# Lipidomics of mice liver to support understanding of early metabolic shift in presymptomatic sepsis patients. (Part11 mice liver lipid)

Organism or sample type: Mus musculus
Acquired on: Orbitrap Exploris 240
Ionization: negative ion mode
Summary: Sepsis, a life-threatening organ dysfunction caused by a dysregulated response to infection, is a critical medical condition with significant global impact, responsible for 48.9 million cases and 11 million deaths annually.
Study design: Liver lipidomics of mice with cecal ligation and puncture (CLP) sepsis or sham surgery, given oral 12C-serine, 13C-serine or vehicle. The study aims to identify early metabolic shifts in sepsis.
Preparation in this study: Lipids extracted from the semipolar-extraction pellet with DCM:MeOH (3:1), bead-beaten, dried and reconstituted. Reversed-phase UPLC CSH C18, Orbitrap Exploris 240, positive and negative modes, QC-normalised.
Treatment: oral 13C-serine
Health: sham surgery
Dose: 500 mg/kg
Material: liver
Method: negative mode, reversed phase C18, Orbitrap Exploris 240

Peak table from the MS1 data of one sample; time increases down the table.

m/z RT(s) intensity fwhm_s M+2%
502.859 559 1.2e5 90 -
922.578 560 8.5e4 9 -
792.546 560 8.1e4 11 -
303.939 561 7.3e4 30 -
313.054 562 9.8e4 62 -
535.288 562 7.1e4 54 -
774.544 562 7.0e4 12 -
698.513 564 2.3e5 9 -
254.957 565 2.1e5 50 -
918.554 565 1.6e5 12 -
1133.482 565 9.9e4 12 -
1024.510 565 6.8e4 13 -
862.534 566 2.9e5 13 -
1064.491 566 1.7e5 14 35
565.281 566 1.2e5 24 -
864.535 566 1.1e5 13 -
825.472 566 9.7e4 7 -
212.946 566 7.9e4 25 -
1070.508 566 2.7e5 13 -
821.565 566 2.1e5 12 18
992.494 566 1.6e5 14 -
1086.128 566 1.4e5 7 55
1138.497 566 1.3e5 11 -
1085.127 566 9.9e4 11 -
966.550 566 9.5e4 13 -
1008.473 566 8.9e4 13 -
890.550 566 7.4e4 13 -
858.536 566 7.1e4 16 -
856.538 567 3.1e5 12 -
924.510 567 1.7e5 14 -
888.537 567 1.7e5 13 -
956.523 567 1.3e5 14 -
1060.481 567 8.6e4 14 63
941.495 567 7.0e4 8 -
1200.467 568 1.1e5 12 -
946.504 568 9.7e4 12 -
728.523 568 3.5e5 11 16
727.107 568 2.5e5 11 52
863.536 568 1.4e5 12 -
1034.537 568 7.7e4 8 -
842.591 568 7.5e4 10 -
1139.500 568 7.2e4 11 -
907.207 569 2.0e5 13 -
1071.512 569 1.5e5 14 -
1132.478 569 1.5e5 13 -
930.521 569 1.2e5 13 -
1018.494 569 1.1e5 12 -
1086.482 569 9.1e4 11 -
972.202 569 7.8e4 11 -
857.541 570 1.5e5 13 -
889.545 570 1.5e5 12 -
933.216 570 1.2e5 9 84
910.207 570 7.6e4 13 -
980.131 570 1.9e5 6 -
990.166 570 1.0e5 7 -
940.489 570 1.0e5 11 -
1022.201 571 2.8e5 11 42
982.134 571 2.3e5 7 37
1063.487 571 7.7e4 12 -
972.106 572 3.0e5 6 45
970.108 572 2.6e5 7 -
981.135 572 2.0e5 6 -
1006.123 572 1.9e5 5 65
908.208 572 1.6e5 12 -
921.150 572 9.8e4 17 98
962.079 572 8.7e4 3 -
996.095 572 8.6e4 7 105
313.968 572 8.2e4 5 -
1021.199 572 2.3e5 13 -
977.170 572 1.4e5 11 80
760.528 572 7.2e4 11 -
945.183 573 2.4e5 11 50
943.184 573 2.1e5 10 -
970.201 573 9.0e4 11 -
434.872 574 1.1e5 88 -
212.911 574 1.0e5 4 -
750.543 575 8.3e4 9 -
295.043 576 6.9e4 30 -
766.539 577 2.8e5 11 -
788.545 577 1.8e5 9 -
913.582 577 1.1e5 9 -
875.145 577 8.3e4 19 -
507.293 578 7.5e4 7 -
608.507 578 6.8e4 7 -
661.369 578 1.8e5 9 80
1036.559 578 9.2e4 16 -
995.507 578 7.5e4 16 -
271.921 578 7.5e4 26 -
671.398 579 2.8e5 7 -
225.897 579 1.6e5 7 -
696.486 579 1.1e5 8 -
682.429 579 1.0e5 5 -
652.473 579 4.3e5 8 14
938.552 579 2.7e5 14 -
980.536 579 1.4e5 16 -
1026.162 579 1.1e5 16 63
231.932 580 1.9e5 19 -
904.520 580 1.9e5 12 -
1114.507 580 1.9e5 16 -
595.487 580 1.8e5 9 -
